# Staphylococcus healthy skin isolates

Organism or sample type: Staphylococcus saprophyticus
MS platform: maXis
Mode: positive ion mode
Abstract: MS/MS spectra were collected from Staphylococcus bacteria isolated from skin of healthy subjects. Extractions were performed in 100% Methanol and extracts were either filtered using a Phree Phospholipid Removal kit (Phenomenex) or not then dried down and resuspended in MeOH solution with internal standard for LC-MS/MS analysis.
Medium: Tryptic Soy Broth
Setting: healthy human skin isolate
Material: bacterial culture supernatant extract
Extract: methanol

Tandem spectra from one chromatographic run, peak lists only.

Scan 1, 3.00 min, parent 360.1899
peak 86.099 / 6
peak 116.072 / 11
peak 133.063 / 7
peak 203.122 / 11
peak 227.166 / 7
peak 229.119 / 8
peak 229.143 / 8
peak 231.111 / 10
peak 263.135 / 19
peak 360.191 / 100

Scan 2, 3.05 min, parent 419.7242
peak 155.081 / 5
peak 183.148 / 7
peak 213.087 / 8
peak 217.132 / 8
peak 230.112 / 100
peak 231.116 / 9
peak 245.127 / 7
peak 252.133 / 6
peak 337.219 / 9
peak 365.218 / 12

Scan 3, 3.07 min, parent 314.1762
peak 86.088 / 17
peak 116.069 / 22
peak 136.080 / 11
peak 215.132 / 15
peak 217.132 / 94
peak 229.155 / 37
peak 245.126 / 100
peak 246.125 / 25
peak 270.174 / 16
peak 302.149 / 16

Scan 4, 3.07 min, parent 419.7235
peak 116.076 / 5
peak 217.129 / 13
peak 229.147 / 4
peak 230.051 / 4
peak 230.110 / 100
peak 231.115 / 15
peak 245.117 / 6
peak 251.154 / 4
peak 337.223 / 8
peak 365.214 / 22

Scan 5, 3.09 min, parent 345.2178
peak 110.070 / 34
peak 116.070 / 15
peak 178.133 / 15
peak 223.151 / 46
peak 224.153 / 7
peak 229.153 / 100
peak 230.155 / 10
peak 234.122 / 5
peak 251.146 / 64
peak 252.151 / 8

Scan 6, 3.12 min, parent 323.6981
peak 86.097 / 4
peak 116.070 / 43
peak 117.071 / 2
peak 180.112 / 100
peak 181.119 / 12
peak 208.099 / 3
peak 293.195 / 15
peak 321.190 / 21
peak 322.193 / 5

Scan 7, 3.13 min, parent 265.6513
peak 86.095 / 39
peak 120.080 / 44
peak 127.084 / 100
peak 155.084 / 40
peak 217.132 / 40
peak 229.160 / 20
peak 245.124 / 20
peak 248.143 / 24
peak 252.120 / 18
peak 256.129 / 18

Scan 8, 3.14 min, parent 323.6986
peak 116.071 / 62
peak 117.072 / 5
peak 162.100 / 4
peak 180.111 / 100
peak 181.111 / 13
peak 211.147 / 4
peak 293.193 / 9
peak 294.196 / 5
peak 321.192 / 26
peak 322.191 / 7

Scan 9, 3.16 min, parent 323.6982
peak 109.061 / 3
peak 116.070 / 77
peak 117.072 / 4
peak 180.111 / 100
peak 181.117 / 9
peak 207.120 / 2
peak 275.183 / 4
peak 293.194 / 11
peak 321.190 / 32
peak 322.193 / 5

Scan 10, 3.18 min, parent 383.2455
peak 147.074 / 11
peak 169.131 / 14
peak 185.162 / 29
peak 211.139 / 17
peak 213.157 / 26
peak 227.100 / 7
peak 244.126 / 100
peak 245.130 / 8
peak 310.212 / 14
peak 326.239 / 10

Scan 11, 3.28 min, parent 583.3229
peak 183.148 / 15
peak 229.151 / 100
peak 230.107 / 24
peak 230.159 / 47
peak 231.114 / 15
peak 244.126 / 19
peak 245.109 / 14
peak 263.134 / 38
peak 288.119 / 14
peak 440.251 / 14

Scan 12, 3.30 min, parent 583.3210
peak 116.069 / 27
peak 155.084 / 12
peak 203.101 / 13
peak 211.141 / 13
peak 213.086 / 13
peak 215.141 / 13
peak 229.146 / 29
peak 230.112 / 100
peak 231.115 / 15
peak 252.134 / 18

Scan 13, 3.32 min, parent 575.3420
peak 206.115 / 78
peak 207.118 / 11
peak 215.135 / 27
peak 229.152 / 100
peak 230.153 / 10
peak 319.199 / 22
peak 347.195 / 21
peak 362.208 / 10
peak 572.334 / 12
peak 575.342 / 33

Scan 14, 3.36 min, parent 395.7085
peak 116.071 / 14
peak 132.102 / 11
peak 136.077 / 13
peak 155.079 / 10
peak 217.128 / 22
peak 229.154 / 100
peak 245.126 / 35
peak 246.133 / 11
peak 261.127 / 25
peak 394.187 / 9

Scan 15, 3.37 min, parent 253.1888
peak 122.092 / 27
peak 123.085 / 4
peak 138.082 / 5
peak 192.128 / 3
peak 208.063 / 2
peak 210.786 / 2
peak 225.191 / 6
peak 238.173 / 8
peak 253.187 / 100

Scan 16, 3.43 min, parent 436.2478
peak 118.083 / 77
peak 185.162 / 100
peak 213.156 / 89
peak 217.130 / 51
peak 227.099 / 63
peak 229.152 / 32
peak 245.119 / 62
peak 284.200 / 35
peak 344.176 / 70
peak 436.250 / 36

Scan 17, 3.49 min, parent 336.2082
peak 86.096 / 33
peak 120.079 / 96
peak 132.099 / 100
peak 171.147 / 88
peak 195.110 / 33
peak 199.141 / 50
peak 217.132 / 17
peak 279.169 / 16
peak 296.187 / 18
peak 314.187 / 25

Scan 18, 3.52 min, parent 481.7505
peak 120.079 / 100
peak 171.112 / 23
peak 199.106 / 18
peak 217.131 / 27
peak 223.106 / 76
peak 224.108 / 9
peak 227.100 / 31
peak 245.126 / 19
peak 326.169 / 18
peak 471.219 / 10

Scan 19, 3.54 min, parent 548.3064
peak 217.134 / 9
peak 229.152 / 32
peak 230.110 / 8
peak 230.154 / 5
peak 245.111 / 100
peak 246.115 / 14
peak 247.109 / 5
peak 269.184 / 5
peak 342.183 / 9
peak 455.269 / 7

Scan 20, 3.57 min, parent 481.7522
peak 116.070 / 49
peak 120.081 / 100
peak 199.102 / 33
peak 215.134 / 46
peak 223.108 / 67
peak 227.106 / 34
peak 229.155 / 35
peak 244.125 / 35
peak 245.125 / 78
peak 326.165 / 36

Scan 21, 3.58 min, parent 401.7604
peak 116.070 / 14
peak 183.150 / 14
peak 229.152 / 100
peak 230.153 / 28
peak 234.128 / 17
peak 251.149 / 50
peak 252.148 / 17
peak 261.135 / 15
peak 364.229 / 35
peak 365.234 / 11

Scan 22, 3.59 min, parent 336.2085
peak 120.076 / 43
peak 126.054 / 28
peak 132.097 / 100
peak 167.107 / 23
peak 167.127 / 21
peak 171.153 / 32
peak 199.144 / 41
peak 217.129 / 23
peak 227.109 / 23
peak 279.167 / 22

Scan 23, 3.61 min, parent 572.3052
peak 197.090 / 22
peak 215.136 / 13
peak 217.134 / 12
peak 229.121 / 15
peak 229.153 / 100
peak 230.112 / 49
peak 230.156 / 19
peak 244.129 / 11
peak 344.164 / 21
peak 572.307 / 14

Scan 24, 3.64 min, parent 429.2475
peak 116.072 / 20
peak 215.143 / 41
peak 227.153 / 37
peak 229.152 / 100
peak 230.153 / 20
peak 298.176 / 67
peak 299.108 / 62
peak 299.180 / 20
peak 316.164 / 49
peak 429.248 / 68

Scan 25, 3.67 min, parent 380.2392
peak 86.097 / 3
peak 116.067 / 3
peak 180.112 / 58
peak 181.115 / 6
peak 229.153 / 100
peak 230.157 / 13
peak 293.195 / 18
peak 294.193 / 3
peak 321.190 / 22
peak 322.199 / 3

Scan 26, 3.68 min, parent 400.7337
peak 86.095 / 39
peak 116.067 / 100
peak 183.141 / 17
peak 183.159 / 14
peak 223.127 / 18
peak 229.153 / 35
peak 324.228 / 22
peak 329.703 / 19
peak 360.113 / 14
peak 362.182 / 40

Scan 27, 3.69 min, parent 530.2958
peak 116.068 / 12
peak 155.076 / 11
peak 215.137 / 51
peak 226.110 / 16
peak 227.103 / 11
peak 229.152 / 100
peak 244.129 / 19
peak 245.125 / 18
peak 326.177 / 12
peak 530.294 / 44

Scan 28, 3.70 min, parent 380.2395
peak 116.069 / 36
peak 163.098 / 16
peak 180.113 / 81
peak 201.126 / 12
peak 227.106 / 18
peak 229.152 / 100
peak 247.147 / 35
peak 292.166 / 24
peak 293.194 / 39
peak 321.191 / 56

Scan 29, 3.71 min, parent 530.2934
peak 116.070 / 11
peak 155.081 / 15
peak 215.136 / 26
peak 229.152 / 100
peak 230.109 / 8
peak 230.148 / 11
peak 244.125 / 11
peak 274.149 / 10
peak 302.151 / 9
peak 530.295 / 38

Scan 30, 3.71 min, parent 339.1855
peak 86.093 / 10
peak 116.071 / 96
peak 117.065 / 12
peak 185.101 / 46
peak 195.089 / 11
peak 212.115 / 100
peak 213.122 / 16
peak 223.082 / 16
peak 325.200 / 40
peak 326.204 / 16

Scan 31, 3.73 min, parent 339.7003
peak 86.095 / 5
peak 116.070 / 100
peak 117.074 / 11
peak 185.103 / 20
peak 195.086 / 5
peak 212.115 / 65
peak 213.121 / 14
peak 280.179 / 5
peak 281.191 / 5
peak 325.198 / 33

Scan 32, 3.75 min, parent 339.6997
peak 116.068 / 100
peak 158.095 / 8
peak 185.107 / 48
peak 195.091 / 10
peak 197.130 / 8
peak 212.118 / 75
peak 240.112 / 9
peak 280.184 / 11
peak 308.193 / 12
peak 325.204 / 28

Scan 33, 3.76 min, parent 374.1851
peak 86.103 / 11
peak 116.071 / 44
peak 129.109 / 8
peak 174.125 / 100
peak 231.146 / 28
peak 244.105 / 9
peak 259.140 / 32
peak 263.080 / 8
peak 263.137 / 62
peak 372.191 / 13

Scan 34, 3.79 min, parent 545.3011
peak 116.070 / 19
peak 173.131 / 18
peak 201.120 / 24
peak 229.152 / 100
peak 245.129 / 17
peak 263.136 / 15
peak 300.193 / 30
peak 326.210 / 13
peak 383.217 / 23
peak 463.254 / 16

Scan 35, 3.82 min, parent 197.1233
peak 98.061 / 100
peak 98.970 / 84
peak 150.096 / 46
peak 152.117 / 71
peak 169.120 / 48
peak 178.078 / 99
peak 180.094 / 51
peak 181.109 / 42
peak 195.066 / 40

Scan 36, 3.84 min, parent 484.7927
peak 116.070 / 77
peak 132.099 / 86
peak 197.130 / 44
peak 215.142 / 37
peak 229.152 / 100
peak 245.125 / 35
peak 280.165 / 35
peak 298.176 / 72
peak 397.243 / 65
peak 473.269 / 59

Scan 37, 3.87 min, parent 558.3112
peak 183.148 / 17
peak 215.135 / 51
peak 219.112 / 28
peak 227.096 / 18
peak 229.151 / 23
peak 236.137 / 94
peak 263.136 / 16
peak 264.132 / 100
peak 265.128 / 18
peak 360.194 / 27

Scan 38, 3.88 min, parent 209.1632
peak 115.108 / 10
peak 153.098 / 16
peak 154.101 / 5
peak 166.149 / 12
peak 179.150 / 6
peak 191.139 / 11
peak 191.157 / 12
peak 209.161 / 100

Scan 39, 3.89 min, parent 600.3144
peak 183.148 / 62
peak 229.155 / 69
peak 230.111 / 100
peak 247.115 / 95
peak 275.112 / 97
peak 326.205 / 47
peak 360.191 / 94
peak 372.167 / 62
peak 485.248 / 47
peak 600.312 / 61

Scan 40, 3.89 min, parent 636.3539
peak 116.068 / 41
peak 166.086 / 74
peak 226.113 / 49
peak 229.151 / 96
peak 244.122 / 38
peak 245.114 / 100
peak 287.184 / 57
peak 376.172 / 36
peak 491.260 / 37
peak 583.328 / 40

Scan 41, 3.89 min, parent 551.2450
peak 116.066 / 41
peak 215.142 / 32
peak 229.153 / 100
peak 230.109 / 34
peak 245.102 / 40
peak 261.159 / 21
peak 324.139 / 28
peak 326.207 / 30
peak 337.222 / 27
peak 417.251 / 23

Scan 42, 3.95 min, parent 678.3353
peak 183.149 / 50
peak 211.141 / 64
peak 229.153 / 47
peak 245.119 / 26
peak 258.060 / 64
peak 325.140 / 100
peak 326.203 / 62
peak 353.132 / 53
peak 563.274 / 33
peak 678.333 / 71

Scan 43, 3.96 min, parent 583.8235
peak 227.099 / 21
peak 229.148 / 24
peak 241.149 / 19
peak 245.118 / 19
peak 342.173 / 25
peak 343.180 / 19
peak 344.135 / 18
peak 344.176 / 100
peak 360.188 / 48
peak 455.265 / 20

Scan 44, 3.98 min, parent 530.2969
peak 183.150 / 23
peak 215.138 / 24
peak 227.118 / 22
peak 229.104 / 24
peak 229.154 / 100
peak 230.145 / 26
peak 244.100 / 31
peak 255.100 / 28
peak 263.132 / 21
peak 326.195 / 24

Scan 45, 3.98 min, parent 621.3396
peak 218.130 / 41
peak 229.151 / 100
peak 230.115 / 20
peak 244.126 / 16
peak 246.122 / 32
peak 283.125 / 16
peak 342.185 / 16
peak 344.180 / 21
peak 393.191 / 40
peak 621.343 / 60

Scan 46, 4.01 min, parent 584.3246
peak 183.146 / 49
peak 211.143 / 66
peak 229.150 / 63
peak 231.121 / 100
peak 245.123 / 29
peak 259.119 / 87
peak 260.113 / 35
peak 326.204 / 97
peak 356.175 / 42
peak 469.255 / 43

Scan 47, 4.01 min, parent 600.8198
peak 183.149 / 21
peak 212.148 / 21
peak 217.136 / 32
peak 229.154 / 100
peak 237.120 / 26
peak 344.187 / 22
peak 371.213 / 20
peak 383.225 / 64
peak 384.239 / 34
peak 392.227 / 25

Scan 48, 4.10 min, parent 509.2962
peak 116.071 / 45
peak 183.154 / 18
peak 229.156 / 74
peak 245.114 / 22
peak 281.146 / 100
peak 326.207 / 19
peak 394.230 / 33
peak 395.238 / 46
peak 490.258 / 15
peak 509.291 / 36

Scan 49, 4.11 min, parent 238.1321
peak 105.034 / 6
peak 106.069 / 1
peak 117.090 / 5
peak 119.063 / 1
peak 121.076 / 4
peak 142.079 / 1
peak 163.076 / 27
peak 164.078 / 1
peak 169.080 / 1
peak 238.132 / 100

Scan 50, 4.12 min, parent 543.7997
peak 116.070 / 100
peak 117.074 / 13
peak 229.155 / 45
peak 233.143 / 17
peak 245.128 / 21
peak 255.107 / 20
peak 261.130 / 15
peak 287.140 / 12
peak 323.174 / 11
peak 358.192 / 12

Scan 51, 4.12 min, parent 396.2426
peak 207.088 / 22
peak 212.120 / 100
peak 223.099 / 33
peak 229.098 / 24
peak 229.152 / 71
peak 230.160 / 25
peak 231.149 / 27
peak 280.169 / 32
peak 308.156 / 38
peak 319.132 / 26

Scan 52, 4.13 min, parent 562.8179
peak 118.088 / 69
peak 171.148 / 36
peak 199.140 / 100
peak 227.103 / 38
peak 229.151 / 61
peak 245.112 / 31
peak 245.124 / 35
peak 263.144 / 31
peak 344.185 / 97
peak 455.264 / 30

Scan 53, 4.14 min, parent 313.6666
peak 116.070 / 100
peak 160.051 / 12
peak 178.057 / 10
peak 188.045 / 14
peak 200.165 / 10
peak 206.054 / 19
peak 273.132 / 86
peak 274.133 / 13
peak 301.128 / 76
peak 302.130 / 10

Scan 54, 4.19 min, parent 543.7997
peak 116.070 / 100
peak 183.146 / 7
peak 229.153 / 39
peak 230.149 / 5
peak 233.139 / 14
peak 261.134 / 19
peak 326.204 / 5
peak 358.184 / 6
peak 365.164 / 9
peak 533.261 / 6

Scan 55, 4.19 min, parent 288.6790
peak 121.087 / 52
peak 138.066 / 100
peak 146.079 / 53
peak 175.100 / 56
peak 220.094 / 65
peak 223.158 / 66
peak 235.175 / 52
peak 241.164 / 72
peak 269.152 / 52
peak 282.290 / 54

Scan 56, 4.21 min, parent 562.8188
peak 195.116 / 29
peak 199.142 / 65
peak 213.155 / 22
peak 227.099 / 30
peak 229.112 / 29
peak 229.151 / 100
peak 230.105 / 35
peak 344.137 / 29
peak 344.182 / 87
peak 427.278 / 31

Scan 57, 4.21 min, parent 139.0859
peak 109.079 / 13
peak 120.041 / 13
peak 121.074 / 20
peak 139.084 / 100

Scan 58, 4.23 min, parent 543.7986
peak 116.069 / 100
peak 168.042 / 20
peak 229.153 / 60
peak 233.138 / 19
peak 244.121 / 20
peak 245.128 / 16
peak 263.137 / 16
peak 291.171 / 16
peak 312.159 / 16
peak 459.227 / 17

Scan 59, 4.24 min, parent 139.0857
peak 121.076 / 47
peak 139.085 / 100

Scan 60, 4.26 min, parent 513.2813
peak 86.098 / 33
peak 116.068 / 38
peak 160.102 / 24
peak 171.143 / 38
peak 199.138 / 65
peak 229.153 / 80
peak 231.164 / 24
peak 245.114 / 100
peak 286.119 / 25
peak 318.124 / 26

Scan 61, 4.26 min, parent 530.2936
peak 197.124 / 27
peak 227.119 / 36
peak 229.152 / 92
peak 230.164 / 29
peak 243.145 / 37
peak 271.144 / 36
peak 509.298 / 34
peak 527.294 / 30
peak 528.233 / 33
peak 530.301 / 100

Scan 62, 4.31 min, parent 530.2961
peak 101.060 / 16
peak 121.101 / 15
peak 166.085 / 20
peak 214.124 / 15
peak 215.138 / 20
peak 229.155 / 100
peak 230.147 / 23
peak 266.087 / 14
peak 403.172 / 18
peak 479.255 / 14

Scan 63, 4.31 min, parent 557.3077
peak 116.067 / 15
peak 195.108 / 17
peak 242.120 / 9
peak 245.116 / 100
peak 259.166 / 13
peak 263.139 / 15
peak 331.222 / 9
peak 360.149 / 11
peak 360.189 / 13
peak 455.266 / 12

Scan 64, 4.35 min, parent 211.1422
peak 149.062 / 3
peak 155.152 / 3
peak 165.166 / 2
peak 166.115 / 4
peak 169.081 / 3
peak 183.125 / 5
peak 185.071 / 3
peak 194.080 / 4
peak 197.086 / 4
peak 211.140 / 100

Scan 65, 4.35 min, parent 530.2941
peak 200.069 / 46
peak 229.152 / 100
peak 230.153 / 31
peak 271.142 / 19
peak 273.126 / 18
peak 299.128 / 31
peak 299.147 / 29
peak 300.141 / 38
peak 302.164 / 14
peak 530.297 / 44

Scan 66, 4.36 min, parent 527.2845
peak 133.075 / 9
peak 148.058 / 9
peak 200.068 / 72
peak 229.124 / 9
peak 229.152 / 100
peak 230.156 / 15
peak 271.137 / 19
peak 299.140 / 64
peak 300.141 / 19
peak 414.182 / 9

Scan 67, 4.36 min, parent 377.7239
peak 147.086 / 26
peak 167.082 / 24
peak 169.127 / 22
peak 188.136 / 23
peak 208.148 / 23
peak 233.154 / 25
peak 244.126 / 57
peak 265.089 / 27
peak 315.204 / 100
peak 326.166 / 28

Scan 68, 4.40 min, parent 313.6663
peak 116.071 / 100
peak 183.149 / 9
peak 188.041 / 12
peak 206.053 / 7
peak 217.072 / 6
peak 231.076 / 6
peak 231.121 / 11
peak 273.129 / 53
peak 274.132 / 8
peak 301.125 / 62

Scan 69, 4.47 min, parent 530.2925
peak 116.065 / 21
peak 127.086 / 18
peak 211.064 / 18
peak 229.151 / 100
peak 230.157 / 22
peak 244.117 / 21
peak 274.195 / 18
peak 376.219 / 17
peak 528.351 / 17
peak 530.286 / 53

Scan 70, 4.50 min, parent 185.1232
peak 85.031 / 55
peak 156.118 / 100
peak 162.003 / 69
peak 163.958 / 13

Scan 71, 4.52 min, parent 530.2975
peak 89.060 / 13
peak 155.086 / 25
peak 159.061 / 14
peak 168.104 / 16
peak 229.158 / 100
peak 230.153 / 16
peak 302.151 / 13
peak 376.229 / 16
peak 467.235 / 16
peak 530.298 / 66

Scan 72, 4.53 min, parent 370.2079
peak 132.105 / 11
peak 160.050 / 13
peak 183.149 / 15
peak 211.144 / 13
peak 229.154 / 100
peak 230.155 / 11
peak 273.132 / 76
peak 274.137 / 14
peak 301.127 / 45
peak 302.130 / 12

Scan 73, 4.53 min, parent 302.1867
peak 95.084 / 8
peak 136.110 / 10
peak 148.062 / 16
peak 173.076 / 9
peak 174.113 / 8
peak 182.040 / 9
peak 198.986 / 8
peak 256.170 / 14
peak 258.196 / 12
peak 302.183 / 100

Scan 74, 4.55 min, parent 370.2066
peak 132.103 / 9
peak 178.056 / 10
peak 183.147 / 10
peak 189.041 / 8
peak 206.055 / 19
peak 229.153 / 66
peak 273.107 / 12
peak 273.135 / 100
peak 274.131 / 19
peak 301.125 / 42

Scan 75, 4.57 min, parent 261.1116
peak 100.080 / 100
peak 120.081 / 43
peak 180.115 / 17
peak 203.112 / 77
peak 234.142 / 70
peak 242.069 / 50
peak 259.259 / 59

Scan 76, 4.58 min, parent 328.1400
peak 169.132 / 44
peak 185.161 / 47
peak 209.103 / 35
peak 213.155 / 29
peak 220.093 / 29
peak 227.089 / 44
peak 244.130 / 100
peak 310.132 / 55
peak 311.131 / 31
peak 328.139 / 66

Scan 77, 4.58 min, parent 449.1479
peak 131.091 / 26
peak 229.147 / 36
peak 235.082 / 29
peak 277.153 / 28
peak 294.134 / 37
peak 337.011 / 28
peak 393.079 / 100
peak 394.037 / 32
peak 394.096 / 62
peak 406.177 / 33

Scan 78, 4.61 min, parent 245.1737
peak 120.076 / 49
peak 124.073 / 48
peak 124.090 / 100
peak 168.096 / 89
peak 176.118 / 100
peak 185.119 / 51
peak 217.117 / 79
peak 228.095 / 59
peak 241.039 / 70
peak 245.174 / 71

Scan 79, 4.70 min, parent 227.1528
peak 136.091 / 100
peak 169.096 / 73
peak 181.083 / 55

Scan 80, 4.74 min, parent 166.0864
peak 120.068 / 22
peak 121.055 / 25
peak 138.124 / 90
peak 162.013 / 100

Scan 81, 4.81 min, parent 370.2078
peak 188.050 / 9
peak 206.051 / 8
peak 211.139 / 17
peak 221.137 / 10
peak 229.158 / 100
peak 231.091 / 8
peak 273.133 / 58
peak 274.134 / 18
peak 301.132 / 38
peak 325.057 / 8

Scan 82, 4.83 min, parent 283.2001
peak 142.093 / 11
peak 171.114 / 11
peak 172.096 / 9
peak 197.005 / 9
peak 203.164 / 19
peak 225.182 / 10
peak 241.122 / 17
peak 255.179 / 16
peak 255.203 / 18
peak 283.198 / 100

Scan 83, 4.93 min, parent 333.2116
peak 86.099 / 48
peak 159.087 / 99
peak 188.071 / 87
peak 189.072 / 50
peak 205.086 / 69
peak 206.098 / 50
peak 220.129 / 100
peak 227.173 / 50
peak 285.195 / 66
peak 317.078 / 49

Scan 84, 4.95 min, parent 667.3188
peak 167.059 / 5
peak 195.059 / 3
peak 213.065 / 4
peak 244.128 / 3
peak 245.090 / 3
peak 252.124 / 4
peak 264.112 / 65
peak 265.114 / 8
peak 292.107 / 100
peak 293.110 / 20

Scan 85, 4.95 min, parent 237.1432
peak 95.088 / 100
peak 207.108 / 34

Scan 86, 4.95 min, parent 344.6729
peak 86.085 / 17
peak 116.070 / 100
peak 214.124 / 10
peak 217.104 / 11
peak 240.137 / 10
peak 240.228 / 12
peak 268.071 / 46
peak 280.090 / 9
peak 335.149 / 59
peak 336.145 / 22

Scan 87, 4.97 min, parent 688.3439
peak 183.152 / 68
peak 211.146 / 43
peak 229.154 / 31
peak 250.054 / 38
peak 268.071 / 50
peak 326.206 / 100
peak 327.204 / 45
peak 335.148 / 87
peak 336.154 / 33
peak 573.272 / 54

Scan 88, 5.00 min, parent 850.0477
peak 227.923 / 13
peak 250.904 / 12
peak 251.155 / 15
peak 319.927 / 17
peak 460.966 / 14
peak 563.958 / 19
peak 655.972 / 16
peak 675.963 / 12
peak 807.999 / 100
peak 809.011 / 26

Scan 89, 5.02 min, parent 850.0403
peak 174.083 / 12
peak 228.893 / 13
peak 320.927 / 11
peak 477.970 / 11
peak 543.914 / 12
peak 635.956 / 12
peak 675.967 / 11
peak 808.004 / 100
peak 809.008 / 43
peak 850.053 / 45

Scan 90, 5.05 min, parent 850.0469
peak 165.090 / 8
peak 236.958 / 11
peak 245.942 / 12
peak 359.960 / 8
peak 585.359 / 8
peak 656.004 / 10
peak 675.975 / 12
peak 807.845 / 10
peak 808.008 / 100
peak 850.057 / 38

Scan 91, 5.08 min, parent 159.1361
peak 86.096 / 17
peak 89.060 / 22
peak 101.057 / 16
peak 114.093 / 21
peak 118.085 / 16
peak 140.105 / 23
peak 143.017 / 26
peak 159.138 / 100

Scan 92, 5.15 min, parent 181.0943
peak 137.102 / 21
peak 159.964 / 15
peak 181.096 / 100

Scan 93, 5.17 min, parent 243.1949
peak 95.088 / 75
peak 96.087 / 46
peak 109.101 / 84
peak 123.118 / 100
peak 179.158 / 40
peak 189.163 / 49
peak 197.192 / 42
peak 225.177 / 67
peak 226.130 / 48
peak 241.133 / 49

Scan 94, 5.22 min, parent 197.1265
peak 98.042 / 3
peak 116.956 / 4
peak 140.937 / 3
peak 141.134 / 4
peak 152.127 / 4
peak 164.088 / 3
peak 168.072 / 4
peak 169.121 / 11
peak 181.102 / 4
peak 197.125 / 100

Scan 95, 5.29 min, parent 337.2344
peak 217.143 / 14
peak 221.111 / 10
peak 225.033 / 11
peak 270.075 / 8
peak 291.086 / 10
peak 317.210 / 9
peak 335.142 / 11
peak 335.178 / 13
peak 335.221 / 9
peak 337.239 / 100

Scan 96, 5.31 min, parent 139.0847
peak 109.078 / 5
peak 121.050 / 4
peak 121.076 / 16
peak 139.084 / 100

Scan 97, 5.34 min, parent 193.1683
peak 137.108 / 10
peak 150.091 / 6
peak 193.165 / 100

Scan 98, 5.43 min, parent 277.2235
peak 82.029 / 10
peak 123.089 / 7
peak 158.979 / 9
peak 190.071 / 8
peak 218.078 / 7
peak 219.115 / 24
peak 229.145 / 7
peak 231.125 / 12
peak 270.935 / 6
peak 277.227 / 100

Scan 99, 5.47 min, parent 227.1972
peak 95.086 / 8
peak 109.101 / 10
peak 129.092 / 9
peak 136.106 / 11
peak 143.099 / 11
peak 149.131 / 5
peak 181.102 / 13
peak 209.176 / 8
peak 211.052 / 8
peak 227.196 / 100

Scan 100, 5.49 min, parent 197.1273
peak 100.076 / 3
peak 151.976 / 2
peak 154.068 / 3
peak 169.133 / 11
peak 170.133 / 7
peak 197.125 / 100
